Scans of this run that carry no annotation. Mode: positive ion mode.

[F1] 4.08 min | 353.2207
> 50 %: 353.2203. 10–50 %: 130.9763, 193.0792, 203.0881, 235.1472, 259.1542, 335.2107, 351.2054. ≤ 10 %: 84.0493, 98.9473, 110.0431, 116.0427, 117.0481, 120.0543, 140.0093, 148.9904, 156.0528, 157.0755, 175.0930, 185.1131, 188.0619, 197.1074, 207.0976, 223.0328, 231.1090, 254.1170, 336.2076, 351.1689.

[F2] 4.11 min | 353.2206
> 50 %: 353.2192. 10–50 %: 110.0447, 130.9750, 148.9883, 203.0888, 208.0942, 254.1030, 351.2019. ≤ 10 %: 103.0275, 115.0591, 117.0311, 119.0583, 120.0540, 129.0760, 145.0783, 165.1186, 167.0025, 183.0568, 185.1100, 188.0605, 209.0979, 235.1598, 255.1035, 259.1529, 267.1779, 270.1764, 311.2761, 335.2102.

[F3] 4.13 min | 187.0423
> 50 %: 124.9649, 142.9779, 160.9899, 179.0028. 10–50 %: 130.9763, 144.9934, 163.0053. ≤ 10 %: 69.0013, 71.9173, 98.9477, 100.9629, 111.9979, 112.9645, 113.0315, 118.9741, 119.9794, 121.0072, 136.9896, 143.9800, 148.9897, 161.0492, 161.9935, 167.0005, 180.0039, 181.0187.

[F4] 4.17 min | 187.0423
> 50 %: 124.9653, 142.9779, 160.9901, 179.0019. 10–50 %: 100.9624, 121.0071, 130.0391, 130.9759, 144.9936, 148.9898, 163.0052. ≤ 10 %: 69.0003, 71.9186, 98.9460, 112.0025, 112.0839, 112.9637, 113.0320, 118.9723, 125.9709, 128.9581, 140.0170, 143.9842, 167.0027, 181.0176.

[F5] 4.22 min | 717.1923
> 50 %: 644.1625, 657.1666, 717.1909. 10–50 %: 70.0319, 86.0300, 120.0540, 127.0619, 129.0772, 585.1458, 639.1586, 641.1610, 645.1632, 646.1611, 647.1613, 648.1589, 658.1708, 659.1649, 660.1702, 661.1667. ≤ 10 %: 86.0666, 143.0564, 155.0606, 169.1116, 171.0564, 189.0682, 587.1454, 649.1657, 702.1694.

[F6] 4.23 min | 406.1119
> 50 %: 334.1234, 406.1119. 10–50 %: 233.0554, 335.1280, 361.1098, 362.1191. ≤ 10 %: 120.0545, 130.0401, 156.0213, 167.0511, 168.0535, 181.0565, 205.0574, 206.0643, 209.0530, 211.1288, 234.0548, 332.1090, 333.1136, 336.1277, 344.1093, 345.1158, 346.1207, 360.1063, 363.1209, 378.1147, 388.1015, 389.1046.

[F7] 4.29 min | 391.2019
> 50 %: 391.2008. 10–50 %: 389.2117. ≤ 10 %: 70.0314, 110.0437, 129.0756, 155.0613, 197.1085, 205.0191, 227.0908, 285.0619, 373.1804.

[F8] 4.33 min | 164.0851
> 50 %: 105.0415. 10–50 %: 79.0222, 103.0272. ≤ 10 %: 77.0072, 95.0167, 97.9883, 105.0203, 106.0443, 120.0544, 124.0601.

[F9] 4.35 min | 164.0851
> 50 %: 105.0419. 10–50 %: 79.0227, 103.0260. ≤ 10 %: 77.0066, 105.0159, 106.0423, 120.0530.

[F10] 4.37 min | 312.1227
> 50 %: 167.0389, 185.0513. 10–50 %: 186.0544, 213.0489, 248.1043, 266.1143. ≤ 10 %: 91.0225, 95.0559, 130.9760, 140.0253, 148.9895, 153.0316, 168.0417, 181.0556, 194.0523, 195.0359, 207.0281, 209.0981, 214.0511, 221.0920, 249.1056, 267.1173, 268.1197, 280.0240, 295.0488, 296.0501, 298.0370, 312.1235.

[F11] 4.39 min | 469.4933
> 50 %: 129.0766, 298.2617. 10–50 %: 70.0313, 84.0143, 84.0499, 102.0259, 110.0441, 115.0595, 120.0533, 130.9760, 136.0513, 148.9886, 167.0022, 169.1115, 181.1122, 197.1061, 217.1191, 223.0318, 226.1378, 231.1075, 254.1376, 263.1258, 266.1473, 295.1487, 299.2670, 310.1084, 320.1485, 417.2130.

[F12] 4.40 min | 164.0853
> 50 %: 105.0418. 10–50 %: 79.0221, 103.0257. ≤ 10 %: 77.0066, 81.0013, 95.0196, 104.0270, 106.0452, 107.0331, 120.0286, 120.0567, 123.0625.

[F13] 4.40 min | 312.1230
> 50 %: 167.0397, 185.0511, 266.1148. 10–50 %: 186.0543, 213.0479, 248.1026, 295.0488. ≤ 10 %: 93.0397, 107.0204, 107.0591, 109.0735, 130.9769, 135.0929, 140.0275, 148.9910, 167.0840, 168.0416, 181.0542, 194.0543, 195.0365, 205.0203, 214.0507, 221.0914, 249.1043, 267.1164, 296.0529, 298.0351, 310.1239.

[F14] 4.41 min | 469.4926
> 50 %: 298.2622. 10–50 %: 70.0316, 84.0494, 102.0265, 110.0449, 120.0546, 129.0760, 130.9769, 136.0513, 148.9891, 169.1118, 217.1152, 223.0321, 226.1389, 231.1073, 263.1246, 266.1478, 299.2638, 389.2084. ≤ 10 %: 84.0148, 209.0745, 211.1274, 229.1435, 264.1302, 320.1530, 327.6578, 338.1953, 361.2093.

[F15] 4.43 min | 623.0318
> 50 %: 540.0037, 623.0311. 10–50 %: 331.9439, 351.9510, 393.9644, 413.9707, 415.9659, 455.9824, 475.9895, 477.9851, 558.0146. ≤ 10 %: 125.9661, 269.9243, 287.9354, 289.9323, 290.9157, 291.9268, 329.9484, 333.9387, 353.9458, 373.9549, 391.9672, 395.9597, 457.9803, 541.0042.

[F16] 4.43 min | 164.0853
> 50 %: 105.0415. 10–50 %: 79.0225, 103.0258. ≤ 10 %: 77.0054, 105.0167, 106.0448, 120.0563, 137.0798.

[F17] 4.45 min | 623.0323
> 50 %: 540.0037, 623.0316. 10–50 %: 331.9437, 393.9636, 413.9708, 415.9662, 455.9828, 475.9891, 477.9854, 558.0155. ≤ 10 %: 125.9661, 269.9236, 289.9308, 290.9169, 291.9265, 329.9481, 333.9396, 351.9517, 353.9443, 373.9576, 395.9610, 457.9784, 541.0069.

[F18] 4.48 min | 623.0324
> 50 %: 540.0037, 623.0312. 10–50 %: 331.9438, 351.9517, 393.9636, 413.9702, 415.9668, 455.9826, 475.9895, 477.9857, 541.0054, 558.0142. ≤ 10 %: 125.9658, 269.9240, 287.9350, 289.9323, 290.9155, 291.9264, 311.9363, 329.9480, 333.9400, 353.9471, 373.9574, 395.9594, 457.9795, 478.9848.

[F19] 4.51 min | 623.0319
> 50 %: 540.0041, 623.0314. 10–50 %: 331.9441, 351.9513, 393.9637, 413.9706, 415.9663, 455.9826, 475.9901, 477.9856, 541.0068, 558.0156. ≤ 10 %: 125.9658, 269.9227, 287.9362, 289.9302, 290.9162, 291.9258, 311.9369, 329.9478, 333.9383, 352.9363, 353.9457, 373.9578, 391.9673, 395.9589, 457.9793.

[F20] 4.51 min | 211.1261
> 50 %: 70.0321, 98.0306, 138.1035, 154.0509, 211.1259. 10–50 %: 72.0116, 86.0648, 114.0638, 130.9770, 153.0427, 155.1316, 183.1304. ≤ 10 %: 71.0361, 92.9893, 112.9663, 122.0610, 125.0448, 126.0527, 139.1062, 148.9893, 155.0569, 166.0999, 167.0372, 167.1313, 169.1138, 184.1332, 194.0965, 209.1088.

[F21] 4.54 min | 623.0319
> 50 %: 540.0043, 623.0314. 10–50 %: 331.9431, 393.9638, 413.9708, 415.9662, 455.9835, 475.9897, 477.9856, 541.0049, 558.0158. ≤ 10 %: 269.9235, 289.9314, 290.9161, 351.9519, 353.9468, 373.9563, 395.9596, 457.9781.

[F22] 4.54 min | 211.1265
> 50 %: 70.0322, 98.0302, 138.1028, 154.0506, 211.1262. 10–50 %: 86.0659, 92.9897, 114.0646, 127.0591, 183.1277. ≤ 10 %: 71.0344, 72.0490, 100.9634, 112.0017, 112.9604, 130.9766, 137.0449, 139.1073, 148.9876, 151.0394, 153.0442, 155.0550, 155.1331, 166.0993, 185.0538, 186.0486, 194.1014, 209.1114.

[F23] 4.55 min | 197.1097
> 50 %: 98.0315, 124.0863, 154.0511. 10–50 %: 70.0323, 72.0478, 98.9464, 100.0475, 141.1143, 153.0445, 169.1131, 197.1097. ≤ 10 %: 92.9890, 95.0198, 99.0357, 109.0608, 112.0014, 116.9584, 121.0028, 125.0450, 130.9768, 137.0462, 148.9894, 149.0850, 150.9477, 152.0812, 180.0786, 195.0918.

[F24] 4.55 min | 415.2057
> 50 %: 119.0589. 10–50 %: 107.0576, 120.0619, 135.0561. ≤ 10 %: 91.0240, 103.0271, 104.0344, 105.0396, 115.0275, 117.0442, 129.0279, 129.0781, 130.9791, 133.0412, 136.0577, 226.1382.

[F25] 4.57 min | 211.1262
> 50 %: 70.0311, 98.0305, 138.1037, 154.0512, 211.1248. 10–50 %: 86.0658, 92.9900, 112.0012, 112.9649, 114.0641, 148.9883, 153.0441, 155.1319, 167.1340, 183.1292. ≤ 10 %: 68.0157, 69.0376, 72.0114, 72.0465, 91.0241, 98.9451, 110.0311, 123.0647, 127.0610, 130.9770, 136.0757, 139.1075, 155.0570.

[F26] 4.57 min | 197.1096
> 50 %: 154.0512. 10–50 %: 70.0326, 72.0480, 95.0200, 98.0309, 121.0024, 124.0859, 153.0425, 169.1122, 197.1100. ≤ 10 %: 77.0063, 80.0167, 98.9463, 100.0466, 109.0624, 111.9988, 126.0189, 126.0514, 127.0614, 137.0485, 141.1136, 149.0349, 152.0862, 155.0534, 167.0528, 170.1125, 180.0835, 195.0922.

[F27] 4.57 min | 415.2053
> 50 %: 119.0591. 10–50 %: 107.0576, 120.0628, 135.0558. ≤ 10 %: 70.0318, 91.0247, 103.0254, 104.0327, 105.0417, 108.0609, 117.0436, 127.0602, 129.0785, 133.0419, 136.0570, 155.0592.

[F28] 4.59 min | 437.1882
> 50 %: 397.1733, 437.1880. 10–50 %: 398.1801, 415.1826. ≤ 10 %: 70.0311, 84.0502, 105.0414, 110.0439, 112.0577, 120.0516, 129.0739, 130.9762, 136.0508, 155.0588, 159.0556, 165.1196, 175.1266, 183.1295, 203.1601, 229.1379, 248.1357, 303.1105, 326.1986, 358.1867, 359.1823, 375.1896, 416.1904, 435.2689.

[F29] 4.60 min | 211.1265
> 50 %: 70.0321, 98.0308, 138.1039, 154.0506, 183.1288, 211.1264. 10–50 %: 86.0652, 114.0643, 126.0536, 127.0609, 153.0433, 155.1313. ≤ 10 %: 72.0117, 82.9488, 93.0391, 104.9841, 109.0697, 110.0366, 121.0047, 130.9770, 148.9888, 170.0795, 185.0517, 194.1004, 197.1105.

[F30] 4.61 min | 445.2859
> 50 %: 186.1292. 10–50 %: 72.0478, 187.1328, 214.1265. ≤ 10 %: 86.0645, 120.0549, 132.0779, 133.0827, 148.9888, 168.1176, 173.1088, 183.0925, 211.0474, 215.1314, 229.0579, 247.0719, 260.1083, 269.0948, 287.1056, 314.1840, 333.1593, 351.1709, 352.1752, 353.1970, 354.1961, 369.1878, 371.2023, 373.2040.

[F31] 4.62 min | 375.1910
> 50 %: 343.1636, 358.1876, 375.1906. 10–50 %: 211.0610, 319.1252, 344.1660, 359.1897. ≤ 10 %: 126.9958, 130.9763, 138.9966, 148.9893, 149.0717, 150.9973, 153.0144, 154.9933, 162.0807, 179.0315, 194.0573, 195.0658, 212.0655, 213.0601, 287.0987, 302.1226, 303.1251, 315.1307, 320.1277, 345.1609, 360.1860.

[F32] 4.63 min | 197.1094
> 50 %: 98.0310, 154.0514. 10–50 %: 70.0317, 72.0473, 95.0196, 100.0472, 121.0032, 124.0860, 141.1160, 153.0423, 169.1127, 197.1105. ≤ 10 %: 71.0353, 79.0226, 105.0420, 116.9615, 134.9710, 149.0361, 152.0831, 155.0586, 180.0818, 195.0923.

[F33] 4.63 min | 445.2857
> 50 %: 186.1287. 10–50 %: 72.0476, 187.1318, 369.1865. ≤ 10 %: 73.0508, 86.0666, 130.9787, 132.0759, 148.9885, 214.1261, 229.0586, 231.0712, 247.0721, 255.0746, 269.0919, 273.0871, 285.0861, 286.0955, 287.1051, 303.0995, 306.1082, 314.1856, 351.1737, 352.1776, 353.1900, 370.1878, 371.1994, 372.2009.

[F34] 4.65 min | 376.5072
> 50 %: 358.1874. 10–50 %: 129.0758, 130.9759, 136.0527, 148.9899, 211.0607, 223.0308, 318.2255, 319.1265, 343.1640, 359.1909. ≤ 10 %: 102.0299, 110.0461, 112.9636, 116.0427, 126.9954, 131.9809, 149.0727, 154.9915, 174.9740, 211.1263, 212.0659, 231.1072, 344.1726.

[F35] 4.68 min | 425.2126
> 50 %: 130.9765, 266.1147. 10–50 %: 98.9457, 112.9635, 148.9891, 167.0014, 167.0382, 185.0519, 213.0485, 248.1044, 267.1190, 280.1300. ≤ 10 %: 70.0333, 100.9605, 184.9694, 186.0560, 214.0519, 247.9198, 281.1364, 294.1096, 313.0866, 327.9928, 329.9481, 331.9440, 333.0638, 393.9628, 413.9660, 415.9646.

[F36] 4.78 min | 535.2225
> 50 %: 461.1822. 10–50 %: 120.0543, 405.1528, 423.1632, 443.1710, 462.1883, 479.1912, 480.1961. ≤ 10 %: 70.0318, 84.0485, 110.0436, 129.0781, 130.9783, 148.9893, 155.0596, 167.0003, 169.1129, 171.0531, 226.1398, 261.1102, 263.1228, 371.1977, 387.1485, 406.1597, 424.1725, 444.1851, 463.1826, 533.3731.

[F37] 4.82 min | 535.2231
> 50 %: 461.1832. 10–50 %: 70.0313, 86.0656, 129.0770, 169.1120, 226.1382, 263.1266, 367.1390, 405.1566, 423.1681, 424.1682, 441.1787, 443.1701, 462.1874, 479.1963, 533.3770. ≤ 10 %: 112.0000, 120.0517, 130.9761, 136.0483, 148.9902, 150.9794, 171.0606, 280.1305, 385.1510, 387.1421, 463.1855, 532.3640.

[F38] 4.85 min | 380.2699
> 50 %: 320.2444, 380.2674. 10–50 %: 130.9751, 321.2487. ≤ 10 %: 84.0147, 120.0546, 129.0768, 148.9912, 167.0486, 205.0217.

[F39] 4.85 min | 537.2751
> 50 %: 461.1830. 10–50 %: 443.1735, 462.1870, 479.1969. ≤ 10 %: 120.0545, 129.0777, 130.9741, 136.0503, 143.0589, 148.9899, 167.0696, 169.1128, 183.1345, 195.0940, 211.1271, 226.1339, 263.1239, 280.1340, 389.1731, 405.1517, 406.1510, 423.1653, 444.1773, 463.1783, 480.1969, 484.2040, 486.2386, 535.3110.

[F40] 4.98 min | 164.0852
> 50 %: 105.0414. 10–50 %: 79.0221, 95.0199, 103.0252, 106.0457. ≤ 10 %: 106.9944, 120.0285.

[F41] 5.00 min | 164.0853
> 50 %: 105.0417. 10–50 %: 79.0222, 103.0264. ≤ 10 %: 77.0061, 84.9288, 104.0250, 116.9697.

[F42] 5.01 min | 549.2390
> 50 %: 475.1995. 10–50 %: 148.9882, 419.1716, 437.1814, 438.1905, 457.1883, 458.1964, 476.2039, 477.1982, 493.2108, 547.2167, 547.3527. ≤ 10 %: 70.0317, 86.0632, 120.0545, 129.0766, 130.9743, 183.1281, 189.0742, 197.1082, 211.1271, 229.1399, 263.1265, 383.1419, 420.1814, 478.2032, 493.9976, 494.2129.

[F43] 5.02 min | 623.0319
> 50 %: 540.0038, 623.0313. 10–50 %: 331.9446, 393.9629, 413.9706, 415.9658, 455.9830, 475.9897, 477.9851, 558.0150. ≤ 10 %: 125.9658, 269.9234, 289.9312, 290.9150, 291.9267, 329.9473, 333.9393, 351.9510, 353.9464, 373.9577, 391.9689, 395.9593, 457.9784, 541.0057.

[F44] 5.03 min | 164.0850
> 50 %: 105.0414. 10–50 %: 103.0249, 106.0445. ≤ 10 %: 77.0053, 79.0213, 95.0192.

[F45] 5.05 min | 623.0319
> 50 %: 540.0036, 623.0313. 10–50 %: 331.9433, 393.9632, 413.9701, 415.9660, 455.9833, 475.9896, 477.9853, 558.0153. ≤ 10 %: 125.9652, 269.9240, 287.9350, 289.9301, 290.9152, 291.9272, 311.9370, 329.9490, 333.9395, 351.9512, 353.9466, 373.9557, 395.9604, 411.9756, 457.9783, 478.9852, 541.0049.

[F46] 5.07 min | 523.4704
> 50 %: 184.0541. 10–50 %: 148.9895, 523.4684. ≤ 10 %: 70.0320, 81.0378, 86.0658, 109.0717, 120.0534, 129.0763, 155.0567.

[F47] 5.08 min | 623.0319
> 50 %: 540.0038, 623.0316. 10–50 %: 331.9439, 351.9523, 393.9639, 413.9719, 415.9660, 455.9826, 475.9892, 477.9855, 558.0140. ≤ 10 %: 125.9660, 269.9224, 287.9353, 289.9306, 290.9145, 291.9269, 329.9490, 333.9390, 353.9468, 373.9560, 395.9622, 457.9795, 478.9835, 541.0056.

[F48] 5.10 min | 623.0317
> 50 %: 540.0038, 623.0320. 10–50 %: 331.9442, 393.9638, 413.9710, 415.9667, 455.9828, 475.9892, 477.9853, 558.0153. ≤ 10 %: 125.9657, 287.9355, 289.9309, 290.9157, 291.9269, 309.9401, 329.9482, 333.9390, 351.9510, 353.9477, 373.9560, 391.9695, 395.9604, 457.9800, 541.0076.

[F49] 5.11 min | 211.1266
> 50 %: 70.0312, 98.0308, 138.1033, 154.0511, 211.1271. 10–50 %: 86.0654, 114.0648, 153.0434, 155.1300, 166.0998, 183.1284. ≤ 10 %: 72.0120, 98.0660, 111.9996, 125.0481, 126.0551, 127.0593, 137.0464, 155.0532, 167.0394, 185.0541, 194.0983.

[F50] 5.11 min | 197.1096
> 50 %: 98.0312, 154.0515. 10–50 %: 70.0314, 72.0480, 100.0466, 124.0869, 141.1149, 153.0435, 169.1122, 197.1093. ≤ 10 %: 97.0454, 109.0575, 112.0001, 122.0581, 125.0455, 137.0465, 155.0525, 180.0839.

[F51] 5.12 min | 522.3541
> 50 %: 184.0535. 10–50 %: 86.0643, 104.0782, 130.9760, 148.9877. ≤ 10 %: 109.0730, 124.9731, 127.0583, 129.0754, 149.1150, 167.0032, 185.0543, 211.1272, 307.0624, 333.0627, 337.1927, 355.2032, 504.3365, 522.3597.

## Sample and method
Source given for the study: Skin microbe isolates
Mass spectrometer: impact HD
Material: culture extract of skin isolate
Medium: TSB
Extract: SPE HLB, 100% MeOH elution
Setting: human skin isolate
Project: Human Skin Microbiome Isolates
MassIVE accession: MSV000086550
